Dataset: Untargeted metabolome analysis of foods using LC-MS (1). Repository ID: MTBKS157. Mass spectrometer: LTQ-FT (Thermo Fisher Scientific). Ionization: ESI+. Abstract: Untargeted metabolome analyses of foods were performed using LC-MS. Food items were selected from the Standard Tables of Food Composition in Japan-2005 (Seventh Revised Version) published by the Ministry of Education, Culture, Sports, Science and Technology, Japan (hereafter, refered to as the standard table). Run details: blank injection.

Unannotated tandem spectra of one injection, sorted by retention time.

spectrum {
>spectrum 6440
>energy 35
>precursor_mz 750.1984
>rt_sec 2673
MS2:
> 392.8380 10;
> 401.7906 100;
> 584.2046 13;
> 586.2967 18;
> 635.5950 11;
> 675.2436 14;
> 693.1280 32;
> 707.7117 9;
> 732.2943 85;
> 741.7758 49
}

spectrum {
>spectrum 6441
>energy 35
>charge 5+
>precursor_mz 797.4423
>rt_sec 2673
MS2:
> 724.1768 16;
> 748.9567 50;
> 766.9225 26;
> 1022.2315 21;
> 1826.8759 20;
> 1911.6306 23;
> 1956.2789 100;
> 1971.0657 18;
> 1971.8546 41;
> 1976.4851 31;
> 1978.4745 21;
> 1987.7975 17;
> 1990.3708 96;
> 1998.4138 57
}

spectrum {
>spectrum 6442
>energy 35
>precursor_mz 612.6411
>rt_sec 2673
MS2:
> 198.9910 4;
> 270.9719 13;
> 344.8510 13;
> 355.2828 11;
> 356.1592 40;
> 357.0701 14;
> 460.9617 10;
> 489.9537 26;
> 494.2166 13;
> 566.0433 28;
> 578.1448 33;
> 593.7222 100;
> 595.3236 51
}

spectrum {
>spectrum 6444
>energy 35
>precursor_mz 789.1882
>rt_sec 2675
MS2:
> 267.1771 100;
> 627.8239 15;
> 693.9484 16;
> 769.0648 79;
> 779.7457 79
}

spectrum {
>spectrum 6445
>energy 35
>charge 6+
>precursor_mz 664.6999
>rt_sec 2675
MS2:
> 599.6567 19;
> 613.7812 33;
> 748.9943 27;
> 766.7624 23;
> 920.6741 16;
> 965.4932 24;
> 1839.4421 20;
> 1862.5502 22;
> 1898.6653 25;
> 1947.2157 100;
> 1965.7025 51;
> 1974.9890 47;
> 1981.3011 19;
> 1989.6873 35
}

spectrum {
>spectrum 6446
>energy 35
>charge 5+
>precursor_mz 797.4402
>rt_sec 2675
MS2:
> 724.1208 24;
> 749.0932 12;
> 766.8645 23;
> 916.2773 14;
> 1021.7690 12;
> 1022.4570 14;
> 1951.1066 17;
> 1968.7064 14;
> 1976.2753 12;
> 1978.0692 12;
> 1983.6488 16;
> 1990.6559 12;
> 1992.1077 100;
> 1999.8219 22
}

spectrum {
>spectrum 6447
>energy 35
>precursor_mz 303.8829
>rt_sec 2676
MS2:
> 262.8781 100;
> 280.7299 27;
> 283.3151 9;
> 285.1885 5;
> 286.1310 5;
> 292.1066 5
}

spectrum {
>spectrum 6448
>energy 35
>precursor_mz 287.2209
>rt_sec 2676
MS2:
> 125.0127 4;
> 168.8982 5;
> 174.9597 10;
> 175.9535 6;
> 185.1023 5;
> 187.2013 7;
> 198.9162 4;
> 225.1103 14;
> 226.2319 10;
> 244.0995 4;
> 245.8522 100;
> 259.2592 10;
> 269.1933 74;
> 270.1012 10
}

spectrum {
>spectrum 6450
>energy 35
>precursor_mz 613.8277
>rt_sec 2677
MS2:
> 221.2820 35;
> 396.8850 18;
> 455.1897 39;
> 485.0201 24;
> 527.5391 47;
> 554.8393 100;
> 558.9770 28;
> 568.1074 39;
> 578.0724 15;
> 585.9667 22;
> 594.3663 44;
> 595.4310 82;
> 596.2797 55;
> 597.0096 31
}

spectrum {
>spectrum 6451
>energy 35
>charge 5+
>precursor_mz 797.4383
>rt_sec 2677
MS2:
> 749.0004 7;
> 815.5233 9;
> 1022.1769 17;
> 1777.5819 7;
> 1822.3363 17;
> 1916.9427 16;
> 1928.8899 9;
> 1930.2714 18;
> 1941.3197 16;
> 1974.3905 8;
> 1978.0569 8;
> 1979.8658 16;
> 1992.4504 13;
> 1999.6539 100
}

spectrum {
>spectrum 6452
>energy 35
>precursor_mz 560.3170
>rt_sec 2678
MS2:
> 309.1393 27;
> 378.0469 93;
> 416.1576 97;
> 464.9592 69;
> 516.3848 55;
> 537.4742 75;
> 541.8442 24;
> 542.6636 72;
> 546.4634 100;
> 553.0709 51
}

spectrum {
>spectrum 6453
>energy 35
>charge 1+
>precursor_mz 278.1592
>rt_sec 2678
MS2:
> 142.9547 49;
> 177.2039 12;
> 201.0720 19;
> 204.1192 22;
> 215.1002 44;
> 219.1222 26;
> 228.9926 60;
> 233.0578 14;
> 236.0816 100;
> 236.7318 28;
> 247.2766 11;
> 255.2436 15;
> 260.0590 83;
> 260.8480 37
}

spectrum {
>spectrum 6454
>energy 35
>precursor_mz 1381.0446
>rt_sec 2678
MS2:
> 404.4230 60;
> 906.1139 68;
> 1337.1071 100
}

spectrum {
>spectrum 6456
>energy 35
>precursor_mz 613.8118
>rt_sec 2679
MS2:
> 175.1312 57;
> 266.8975 72;
> 363.3797 20;
> 367.0107 16;
> 403.8847 30;
> 415.1229 100;
> 543.1660 36;
> 548.9720 12;
> 577.2752 37;
> 578.2234 98;
> 583.4525 21;
> 595.5018 75;
> 596.3948 35
}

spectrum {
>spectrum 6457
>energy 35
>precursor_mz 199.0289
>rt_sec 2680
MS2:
> 68.9352 9;
> 80.9424 4;
> 82.8733 13;
> 97.0196 17;
> 98.0019 5;
> 100.0078 6;
> 107.0644 6;
> 111.0280 15;
> 121.0526 7;
> 121.8851 5;
> 128.0947 5;
> 139.0324 5;
> 157.8989 100;
> 181.0678 28
}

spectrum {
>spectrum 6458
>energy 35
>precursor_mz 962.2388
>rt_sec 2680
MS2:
> 534.4789 25;
> 832.9504 19;
> 913.8867 100;
> 932.9464 10;
> 941.1481 100;
> 941.9374 47
}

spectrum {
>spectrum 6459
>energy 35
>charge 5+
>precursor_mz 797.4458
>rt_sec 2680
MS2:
> 749.4855 40;
> 766.7213 65;
> 998.5151 22;
> 1021.8469 50;
> 1822.1559 29;
> 1931.9749 48;
> 1940.8357 19;
> 1949.0636 75;
> 1954.1833 100;
> 1971.5242 68;
> 1973.7936 61;
> 1982.4104 33;
> 1985.8494 50;
> 1987.0115 41
}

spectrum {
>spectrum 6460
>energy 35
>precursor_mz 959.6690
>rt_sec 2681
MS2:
> 792.8924 22;
> 897.2964 23;
> 926.6390 11;
> 937.2552 100;
> 941.5637 20
}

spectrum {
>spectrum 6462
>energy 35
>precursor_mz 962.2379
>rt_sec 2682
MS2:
> 285.8904 27;
> 501.1974 10;
> 809.3572 18;
> 876.3303 100;
> 944.2480 89
}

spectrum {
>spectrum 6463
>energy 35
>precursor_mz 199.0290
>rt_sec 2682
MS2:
> 68.9541 7;
> 80.9909 11;
> 82.9620 25;
> 96.9912 19;
> 98.0170 8;
> 100.0011 9;
> 106.9016 10;
> 110.9544 14;
> 114.0145 8;
> 120.9979 13;
> 156.8423 11;
> 157.9052 100;
> 163.1323 15;
> 181.1030 26
}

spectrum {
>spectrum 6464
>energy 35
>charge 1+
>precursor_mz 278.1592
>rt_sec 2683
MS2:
> 114.9999 6;
> 165.1541 10;
> 204.1085 21;
> 207.0321 15;
> 210.9078 6;
> 214.9253 32;
> 229.0263 26;
> 231.9839 12;
> 236.2211 54;
> 237.0092 21;
> 241.9540 41;
> 242.7623 100;
> 260.0811 53;
> 261.1815 24
}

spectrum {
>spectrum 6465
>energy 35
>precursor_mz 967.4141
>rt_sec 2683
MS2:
> 688.5273 32;
> 720.6766 54;
> 911.4053 53;
> 923.9045 27;
> 931.2196 100;
> 947.2802 31;
> 949.6186 26;
> 952.9756 75
}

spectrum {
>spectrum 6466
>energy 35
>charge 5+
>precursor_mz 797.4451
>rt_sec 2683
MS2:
> 766.8658 26;
> 1918.2860 100;
> 1940.3263 24;
> 1951.5673 16;
> 1952.2406 44;
> 1955.8060 88;
> 1957.3051 57;
> 1970.6368 17;
> 1973.2535 19;
> 1979.3666 80;
> 1988.1082 28;
> 1997.0228 66;
> 1998.8700 25;
> 1999.9015 22
}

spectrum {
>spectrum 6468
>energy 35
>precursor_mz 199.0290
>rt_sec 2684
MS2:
> 69.0629 6;
> 82.9711 15;
> 93.0356 8;
> 94.9284 8;
> 97.0101 18;
> 99.9728 7;
> 111.0942 22;
> 120.9261 10;
> 125.0740 8;
> 127.9669 8;
> 139.0570 9;
> 157.9889 100;
> 180.1492 6;
> 181.0835 30
}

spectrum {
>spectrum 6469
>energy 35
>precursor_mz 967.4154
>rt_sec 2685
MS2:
> 727.1949 100;
> 786.6393 74;
> 873.4231 85;
> 929.0170 26
}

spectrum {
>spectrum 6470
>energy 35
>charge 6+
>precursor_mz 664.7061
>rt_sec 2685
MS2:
> 1926.0187 6;
> 1948.7499 7;
> 1961.5416 15;
> 1964.6096 13;
> 1966.4142 11;
> 1975.5890 11;
> 1980.5427 10;
> 1982.7888 14;
> 1984.7228 5;
> 1986.8528 7;
> 1988.3289 100;
> 1990.6715 6;
> 1993.9923 17;
> 1998.0956 7
}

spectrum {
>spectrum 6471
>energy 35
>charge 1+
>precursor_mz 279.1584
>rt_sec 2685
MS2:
> 149.1065 14;
> 163.1769 3;
> 167.0554 11;
> 204.0719 16;
> 204.8732 100;
> 233.0102 7;
> 251.0818 4;
> 261.0331 15
}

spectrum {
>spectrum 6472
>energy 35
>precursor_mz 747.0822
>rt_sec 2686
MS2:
> 461.0676 44;
> 551.0338 8;
> 565.3669 17;
> 603.1943 34;
> 649.9183 13;
> 685.2477 82;
> 692.6666 8;
> 703.4050 100;
> 707.4516 15;
> 709.7008 7;
> 720.1551 24;
> 722.7549 18
}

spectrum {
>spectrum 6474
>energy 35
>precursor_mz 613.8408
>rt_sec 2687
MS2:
> 332.8436 13;
> 415.3077 13;
> 417.8314 18;
> 523.9820 29;
> 566.6735 11;
> 569.0589 45;
> 577.2380 18;
> 594.7828 14;
> 596.0668 100;
> 603.9971 31
}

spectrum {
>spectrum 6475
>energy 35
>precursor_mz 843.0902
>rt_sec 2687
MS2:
> 617.3954 70;
> 796.7850 19;
> 806.7066 22;
> 821.6723 55;
> 824.8194 50;
> 825.5574 100;
> 834.3016 56
}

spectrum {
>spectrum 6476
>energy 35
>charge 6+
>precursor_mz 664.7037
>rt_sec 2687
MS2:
> 613.5772 10;
> 724.3403 6;
> 916.4915 8;
> 965.2455 5;
> 1021.7928 8;
> 1911.5653 13;
> 1920.0911 7;
> 1938.2123 4;
> 1940.3450 19;
> 1943.3661 56;
> 1970.0931 100;
> 1976.3109 6;
> 1985.3236 25;
> 1996.6267 13
}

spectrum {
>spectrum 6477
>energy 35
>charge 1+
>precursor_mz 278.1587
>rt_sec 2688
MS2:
> 186.9389 23;
> 200.9488 79;
> 204.0652 38;
> 207.0381 15;
> 214.8638 32;
> 229.0845 59;
> 237.0539 22;
> 242.0818 72;
> 242.9509 90;
> 247.0849 21;
> 250.0660 15;
> 259.8996 100;
> 260.7562 44;
> 265.8107 20
}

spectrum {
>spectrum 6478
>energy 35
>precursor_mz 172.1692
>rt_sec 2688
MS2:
> 72.0585 4;
> 89.9913 4;
> 103.1350 3;
> 126.0113 3;
> 130.8880 100;
> 154.0492 57;
> 155.0420 9
}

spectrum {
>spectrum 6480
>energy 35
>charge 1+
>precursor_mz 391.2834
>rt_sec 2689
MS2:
> 148.9763 100;
> 149.9676 42;
> 166.9598 58;
> 167.8161 14;
> 261.0455 24;
> 261.7895 12;
> 279.0243 13;
> 279.9791 49;
> 343.1477 32;
> 350.2315 16;
> 351.0690 11;
> 365.8597 11;
> 374.3102 43;
> 381.2746 37
}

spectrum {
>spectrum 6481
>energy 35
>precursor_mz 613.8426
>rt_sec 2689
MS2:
> 176.9182 33;
> 397.4241 75;
> 427.4581 80;
> 455.2627 36;
> 473.3798 100;
> 481.1224 33;
> 524.0723 49;
> 551.6424 47;
> 566.6153 32;
> 567.8749 38;
> 575.7032 37;
> 583.0846 82;
> 595.4066 84;
> 596.4129 46
}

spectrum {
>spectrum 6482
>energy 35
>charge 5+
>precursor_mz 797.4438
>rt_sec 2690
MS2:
> 724.1331 33;
> 749.0149 30;
> 766.8671 41;
> 965.9223 16;
> 1021.9981 15;
> 1914.8038 43;
> 1919.8313 69;
> 1936.3513 38;
> 1940.0964 27;
> 1952.2990 17;
> 1966.5050 35;
> 1987.2888 36;
> 1994.5995 100;
> 1997.0963 24
}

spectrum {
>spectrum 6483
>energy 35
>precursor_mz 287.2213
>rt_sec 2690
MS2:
> 168.9148 3;
> 175.0007 9;
> 199.0705 13;
> 223.1358 12;
> 224.9474 14;
> 227.1284 18;
> 240.8712 6;
> 242.8323 5;
> 245.0659 4;
> 245.8828 10;
> 259.2033 9;
> 263.3143 5;
> 269.1148 100;
> 269.7715 7
}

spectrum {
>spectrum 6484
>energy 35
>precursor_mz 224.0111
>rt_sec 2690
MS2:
> 182.8199 100;
> 201.0519 5;
> 204.9423 4;
> 207.0950 14;
> 208.1443 7
}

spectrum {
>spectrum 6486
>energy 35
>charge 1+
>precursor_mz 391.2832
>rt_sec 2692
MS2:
> 148.9481 100;
> 149.9110 38;
> 167.0053 17;
> 167.8472 27;
> 218.2387 9;
> 260.0766 19;
> 260.7609 9;
> 268.8532 20;
> 279.1340 39;
> 279.9207 34;
> 310.9440 35;
> 325.2318 18;
> 343.3472 23;
> 374.3734 9
}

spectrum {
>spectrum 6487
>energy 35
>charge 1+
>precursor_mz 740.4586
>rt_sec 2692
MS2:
> 264.9893 6;
> 397.2547 4;
> 439.0684 3;
> 441.4802 9;
> 647.1872 6;
> 675.0891 11;
> 679.2292 4;
> 684.8552 5;
> 705.1677 4;
> 723.4059 100
}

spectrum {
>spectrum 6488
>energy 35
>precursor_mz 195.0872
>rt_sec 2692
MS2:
> 88.9075 8;
> 106.9863 4;
> 133.0738 16;
> 137.9548 100;
> 154.0466 11;
> 177.1102 29
}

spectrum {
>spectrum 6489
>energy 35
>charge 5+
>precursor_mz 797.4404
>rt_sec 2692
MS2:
> 766.6848 50;
> 1022.1391 30;
> 1870.3538 59;
> 1881.8518 16;
> 1897.3914 100;
> 1924.6691 47;
> 1945.7278 53;
> 1963.3517 14;
> 1967.4596 32;
> 1969.3206 27;
> 1978.7494 37;
> 1985.6771 28;
> 1987.0746 19;
> 1992.1957 26
}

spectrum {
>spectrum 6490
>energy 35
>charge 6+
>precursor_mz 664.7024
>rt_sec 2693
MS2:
> 749.0168 19;
> 766.8176 13;
> 1908.5569 9;
> 1944.2379 17;
> 1946.0105 37;
> 1950.2572 17;
> 1955.7074 14;
> 1966.6993 11;
> 1974.6609 15;
> 1985.0419 63;
> 1987.5500 8;
> 1990.5505 100;
> 1993.1024 18;
> 1998.2494 13
}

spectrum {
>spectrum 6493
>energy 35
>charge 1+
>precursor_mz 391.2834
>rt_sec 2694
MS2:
> 148.9327 80;
> 150.0413 100;
> 167.1794 85;
> 256.0197 10;
> 259.7598 10;
> 260.7425 46;
> 278.8368 90;
> 279.8805 58;
> 294.7339 26;
> 307.1428 11;
> 325.2420 9;
> 336.2357 45;
> 347.1067 9;
> 348.2755 8
}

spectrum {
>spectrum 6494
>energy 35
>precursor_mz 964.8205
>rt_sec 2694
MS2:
> 425.2249 100;
> 837.2891 36;
> 841.6981 91;
> 928.0773 41;
> 951.6198 44
}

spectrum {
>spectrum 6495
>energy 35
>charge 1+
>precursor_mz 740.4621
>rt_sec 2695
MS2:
> 364.3850 4;
> 485.1790 9;
> 582.8887 6;
> 617.1284 4;
> 628.7156 7;
> 647.7756 9;
> 722.0783 10;
> 723.3884 100
}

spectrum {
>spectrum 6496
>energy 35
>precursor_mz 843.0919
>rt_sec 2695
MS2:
> 514.0294 28;
> 633.3708 28;
> 704.6716 23;
> 751.6778 82;
> 797.0089 51;
> 822.7374 54;
> 826.7875 62;
> 834.5497 100
}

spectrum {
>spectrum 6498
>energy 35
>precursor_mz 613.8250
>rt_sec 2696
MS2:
> 223.1725 21;
> 237.2307 17;
> 350.8679 18;
> 358.2040 13;
> 396.2454 21;
> 409.6814 13;
> 501.2844 13;
> 543.8809 13;
> 568.3388 32;
> 577.2902 23;
> 588.4058 100;
> 590.0101 40;
> 596.0082 90;
> 599.5773 44
}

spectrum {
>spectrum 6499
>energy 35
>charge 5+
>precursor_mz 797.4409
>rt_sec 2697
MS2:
> 717.5825 9;
> 748.6751 18;
> 766.8481 11;
> 965.3633 13;
> 992.9665 9;
> 1884.0521 17;
> 1932.8270 13;
> 1940.5485 74;
> 1948.4117 86;
> 1960.1057 12;
> 1971.4314 12;
> 1981.2590 33;
> 1994.2644 100;
> 1995.4714 51
}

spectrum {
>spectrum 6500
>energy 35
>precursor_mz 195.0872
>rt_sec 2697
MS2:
> 88.8913 7;
> 132.9240 8;
> 134.8805 4;
> 138.0415 100;
> 153.1597 4;
> 153.8985 9;
> 177.0362 21
}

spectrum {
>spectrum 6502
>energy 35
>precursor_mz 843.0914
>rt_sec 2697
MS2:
> 827.8502 100
}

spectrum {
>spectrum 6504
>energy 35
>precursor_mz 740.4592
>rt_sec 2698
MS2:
> 353.8325 5;
> 484.7108 4;
> 529.0790 10;
> 549.2290 5;
> 696.3652 8;
> 702.2836 4;
> 704.2205 5;
> 723.2022 100
}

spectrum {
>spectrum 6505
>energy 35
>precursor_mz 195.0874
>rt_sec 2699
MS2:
> 88.8882 10;
> 132.9850 14;
> 138.0400 100;
> 177.1039 15
}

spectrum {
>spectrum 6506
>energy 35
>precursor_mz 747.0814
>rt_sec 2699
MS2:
> 545.8660 100;
> 678.9603 54
}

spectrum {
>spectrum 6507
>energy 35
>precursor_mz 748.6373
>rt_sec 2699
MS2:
> 437.4338 35;
> 644.2421 18;
> 685.1270 49;
> 712.1335 18;
> 718.9070 14;
> 719.8297 69;
> 734.9609 100
}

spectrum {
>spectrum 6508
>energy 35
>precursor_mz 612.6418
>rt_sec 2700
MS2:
> 288.3033 26;
> 356.3814 71;
> 367.2607 30;
> 394.8774 19;
> 488.2533 41;
> 490.7242 100;
> 494.0482 55;
> 549.1255 10;
> 567.9897 52;
> 576.1290 19;
> 594.3829 24;
> 595.4346 20
}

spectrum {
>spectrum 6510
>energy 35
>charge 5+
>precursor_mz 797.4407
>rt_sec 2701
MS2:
> 748.7643 10;
> 766.5547 9;
> 965.1289 10;
> 1022.1077 6;
> 1875.3798 79;
> 1898.2307 12;
> 1917.7439 58;
> 1922.1676 38;
> 1928.9015 10;
> 1937.7045 9;
> 1954.4021 100;
> 1975.1031 9;
> 1983.1805 9;
> 1996.2878 9
}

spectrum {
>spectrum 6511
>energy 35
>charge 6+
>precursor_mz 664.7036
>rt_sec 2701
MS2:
> 600.3937 17;
> 613.6309 39;
> 724.1444 18;
> 920.3684 19;
> 1823.0314 100;
> 1858.9998 15;
> 1911.3610 92;
> 1918.1796 27;
> 1927.2708 78;
> 1942.2527 69;
> 1969.2545 89;
> 1983.8639 24;
> 1985.3196 33;
> 1990.6296 18
}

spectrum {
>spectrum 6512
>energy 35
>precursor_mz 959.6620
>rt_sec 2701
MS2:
> 688.7386 100;
> 832.0544 33;
> 893.8364 25;
> 916.1904 18
}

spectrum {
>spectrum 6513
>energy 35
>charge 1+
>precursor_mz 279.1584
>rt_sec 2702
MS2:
> 149.1301 22;
> 166.9232 9;
> 204.8449 100;
> 223.1894 8;
> 233.2106 10;
> 235.1947 4;
> 251.2276 3;
> 260.9597 24
}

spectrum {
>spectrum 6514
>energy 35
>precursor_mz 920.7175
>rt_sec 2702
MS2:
> 545.9783 24;
> 578.2449 57;
> 617.0579 100;
> 652.5353 30;
> 876.9069 9
}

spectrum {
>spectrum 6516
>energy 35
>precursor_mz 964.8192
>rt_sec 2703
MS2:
> 548.3497 61;
> 602.6080 36;
> 692.2822 98;
> 723.8987 59;
> 943.2632 28;
> 951.8164 45;
> 955.0652 51;
> 955.8503 100
}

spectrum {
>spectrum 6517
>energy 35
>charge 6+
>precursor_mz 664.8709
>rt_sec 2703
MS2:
> 599.5491 16;
> 613.6870 68;
> 724.2614 20;
> 748.9896 28;
> 965.7062 15;
> 1915.2332 15;
> 1941.1700 19;
> 1942.0375 19;
> 1944.5255 19;
> 1962.4052 100;
> 1967.8531 58;
> 1974.1394 38;
> 1982.1195 18;
> 1994.8988 36
}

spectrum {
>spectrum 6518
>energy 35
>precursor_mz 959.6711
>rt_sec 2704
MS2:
> 854.3940 67;
> 913.6285 29;
> 918.9902 49;
> 928.4512 100;
> 931.6968 30
}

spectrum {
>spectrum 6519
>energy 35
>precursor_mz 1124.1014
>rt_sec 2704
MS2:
> 990.9025 16;
> 1105.3242 100
}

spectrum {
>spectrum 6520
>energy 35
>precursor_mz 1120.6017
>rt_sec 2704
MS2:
> 515.8636 27;
> 649.0446 64;
> 778.3333 32;
> 790.1402 100;
> 890.3367 32;
> 1015.6890 46;
> 1025.2228 44;
> 1080.4448 93;
> 1099.9812 71
}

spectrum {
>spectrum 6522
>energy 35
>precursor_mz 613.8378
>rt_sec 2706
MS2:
> 220.9472 43;
> 397.0081 24;
> 409.4960 35;
> 422.4338 34;
> 469.5192 32;
> 483.0856 26;
> 500.1351 33;
> 551.4888 39;
> 568.0380 28;
> 569.7027 27;
> 577.5397 52;
> 582.2079 33;
> 595.3350 69;
> 596.2512 100
}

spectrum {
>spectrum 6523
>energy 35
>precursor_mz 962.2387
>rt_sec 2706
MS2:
> 466.7610 100;
> 674.8494 41
}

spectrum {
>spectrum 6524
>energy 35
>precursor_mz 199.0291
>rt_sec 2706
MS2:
> 68.9340 8;
> 83.0433 9;
> 96.9493 13;
> 106.9472 5;
> 124.9957 4;
> 128.1026 4;
> 137.8921 4;
> 138.8179 10;
> 141.1228 7;
> 157.9036 100;
> 163.1866 4;
> 168.8133 4;
> 180.1657 6;
> 181.0299 22
}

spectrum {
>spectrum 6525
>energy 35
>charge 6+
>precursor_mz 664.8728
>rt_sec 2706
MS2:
> 613.8995 8;
> 650.8779 6;
> 687.7626 11;
> 749.3936 12;
> 1904.0299 12;
> 1936.4340 35;
> 1939.3127 13;
> 1943.9915 100;
> 1952.0277 14;
> 1958.1512 17;
> 1958.9989 16;
> 1966.9186 7;
> 1980.9817 14;
> 1990.9879 14
}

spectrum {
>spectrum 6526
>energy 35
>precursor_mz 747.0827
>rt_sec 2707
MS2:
> 340.7896 11;
> 367.1709 30;
> 461.2022 38;
> 496.4449 100;
> 497.2676 10;
> 530.4835 12;
> 651.1814 10;
> 668.7347 11;
> 675.9901 11;
> 686.0751 57;
> 728.9156 58;
> 729.8688 13
}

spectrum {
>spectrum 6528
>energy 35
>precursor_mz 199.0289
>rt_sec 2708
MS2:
> 82.8746 8;
> 96.9370 15;
> 100.0485 6;
> 107.1032 11;
> 108.9131 3;
> 111.0131 13;
> 113.9218 5;
> 124.0732 3;
> 129.0919 3;
> 135.1780 9;
> 156.0849 4;
> 156.9556 4;
> 157.9800 100;
> 181.0406 44
}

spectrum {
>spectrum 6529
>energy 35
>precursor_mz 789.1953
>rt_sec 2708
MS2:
> 457.2313 31;
> 481.7631 31;
> 611.8631 18;
> 652.4160 38;
> 701.6427 48;
> 733.5764 21;
> 762.3165 58;
> 770.7343 100;
> 771.6252 11
}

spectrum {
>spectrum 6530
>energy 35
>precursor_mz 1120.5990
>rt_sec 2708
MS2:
> 387.1582 9;
> 473.4196 14;
> 658.3237 38;
> 970.3018 24;
> 990.2142 100;
> 994.1705 23;
> 1083.4487 26
}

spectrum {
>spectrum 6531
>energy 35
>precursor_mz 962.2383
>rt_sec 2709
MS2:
> 877.5345 18;
> 894.0009 81;
> 909.2997 100;
> 948.1214 23
}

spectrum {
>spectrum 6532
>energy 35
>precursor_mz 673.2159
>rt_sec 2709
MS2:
> 359.1464 51;
> 383.8586 45;
> 473.0605 100;
> 553.0267 17;
> 568.3697 39;
> 570.3533 54;
> 580.1234 47;
> 601.0957 28;
> 612.8024 86;
> 628.0359 99;
> 649.7617 28;
> 655.0574 42;
> 663.4833 94
}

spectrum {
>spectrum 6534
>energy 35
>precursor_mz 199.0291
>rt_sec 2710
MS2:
> 81.0263 11;
> 82.9020 18;
> 92.9204 12;
> 96.9669 24;
> 99.9570 13;
> 107.0099 13;
> 110.9939 18;
> 114.0537 11;
> 121.0155 25;
> 124.1172 10;
> 157.9713 100;
> 163.1121 9;
> 180.1590 15;
> 181.0923 62
}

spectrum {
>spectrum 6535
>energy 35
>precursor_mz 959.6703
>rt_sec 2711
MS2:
> 642.7659 42;
> 655.7634 41;
> 704.7629 50;
> 870.9515 100;
> 942.1761 40
}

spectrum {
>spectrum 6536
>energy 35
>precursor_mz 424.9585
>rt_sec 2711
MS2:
> 237.0322 8;
> 301.2915 4;
> 333.7380 7;
> 337.7098 6;
> 342.9640 4;
> 367.3188 16;
> 369.8985 7;
> 379.6944 12;
> 381.2323 3;
> 389.0227 11;
> 395.3913 7;
> 407.3399 100;
> 409.3532 16
}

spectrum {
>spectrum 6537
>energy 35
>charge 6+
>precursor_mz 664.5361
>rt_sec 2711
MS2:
> 599.5895 18;
> 724.4371 18;
> 920.5964 15;
> 1844.1785 27;
> 1892.4420 56;
> 1966.2365 45;
> 1978.5671 62;
> 1982.5262 30;
> 1986.7286 25;
> 1988.7972 100;
> 1991.3380 25;
> 1993.4701 24;
> 1994.8451 25;
> 1997.8641 34
}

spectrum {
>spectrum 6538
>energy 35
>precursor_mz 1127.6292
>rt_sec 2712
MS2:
> 344.3892 11;
> 1094.5139 100
}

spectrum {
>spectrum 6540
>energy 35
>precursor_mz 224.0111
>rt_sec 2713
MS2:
> 93.9294 4;
> 154.0192 6;
> 174.7942 4;
> 177.9411 3;
> 180.0674 4;
> 195.1570 4;
> 197.0052 7;
> 200.9447 8;
> 202.8157 8;
> 207.0024 100
}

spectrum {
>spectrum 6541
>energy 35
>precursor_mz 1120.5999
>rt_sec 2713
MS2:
> 396.8006 71;
> 641.0308 100;
> 939.1678 45
}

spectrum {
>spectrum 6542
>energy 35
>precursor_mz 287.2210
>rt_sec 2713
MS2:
> 147.1150 6;
> 149.0708 9;
> 173.0864 13;
> 189.0836 14;
> 198.9760 7;
> 201.0764 6;
> 222.9699 23;
> 224.9388 20;
> 240.9557 6;
> 245.7637 22;
> 251.1613 19;
> 255.2429 8;
> 256.3021 16;
> 269.1892 100
}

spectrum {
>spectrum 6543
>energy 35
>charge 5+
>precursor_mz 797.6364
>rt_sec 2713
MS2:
> 748.9718 6;
> 766.6403 8;
> 789.4762 3;
> 965.4158 4;
> 1873.3337 4;
> 1929.2123 38;
> 1933.9506 19;
> 1941.0521 11;
> 1943.3405 7;
> 1953.0343 9;
> 1968.9930 3;
> 1989.3881 100;
> 1998.3170 4;
> 1999.3378 6
}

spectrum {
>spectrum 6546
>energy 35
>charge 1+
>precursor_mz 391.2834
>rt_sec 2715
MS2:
> 133.1694 5;
> 148.9118 100;
> 260.9091 24;
> 264.8308 4;
> 271.0865 7;
> 279.0569 45;
> 280.2315 38;
> 318.2878 22;
> 325.7986 11;
> 346.3561 6;
> 357.1532 26;
> 374.2856 29;
> 376.4121 39
}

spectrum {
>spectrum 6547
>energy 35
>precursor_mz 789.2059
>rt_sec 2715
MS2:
> 463.4992 100;
> 514.3211 36;
> 547.0558 51;
> 628.1668 60;
> 689.0516 96;
> 724.3304 58;
> 731.2864 67;
> 746.5655 37;
> 767.1852 30
}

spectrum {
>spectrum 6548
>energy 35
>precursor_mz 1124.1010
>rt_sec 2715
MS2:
> 466.8449 13;
> 582.6923 32;
> 993.1365 7;
> 1079.8945 6;
> 1087.8760 7;
> 1088.8652 100;
> 1120.9866 13
}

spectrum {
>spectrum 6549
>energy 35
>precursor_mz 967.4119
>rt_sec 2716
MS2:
> 860.9344 95;
> 909.4165 100;
> 928.6859 47;
> 951.5836 38
}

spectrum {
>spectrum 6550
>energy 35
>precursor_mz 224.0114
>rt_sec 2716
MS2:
> 179.9752 6;
> 182.9556 100;
> 200.8119 5;
> 207.0852 32
}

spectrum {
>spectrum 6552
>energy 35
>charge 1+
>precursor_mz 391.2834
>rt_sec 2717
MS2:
> 141.0635 20;
> 149.0107 18;
> 167.1230 38;
> 168.0298 28;
> 169.1285 17;
> 247.2426 14;
> 279.8698 41;
> 316.0529 13;
> 349.4212 9;
> 350.9149 23;
> 356.8516 33;
> 364.9355 12;
> 374.0914 16;
> 383.8271 100
}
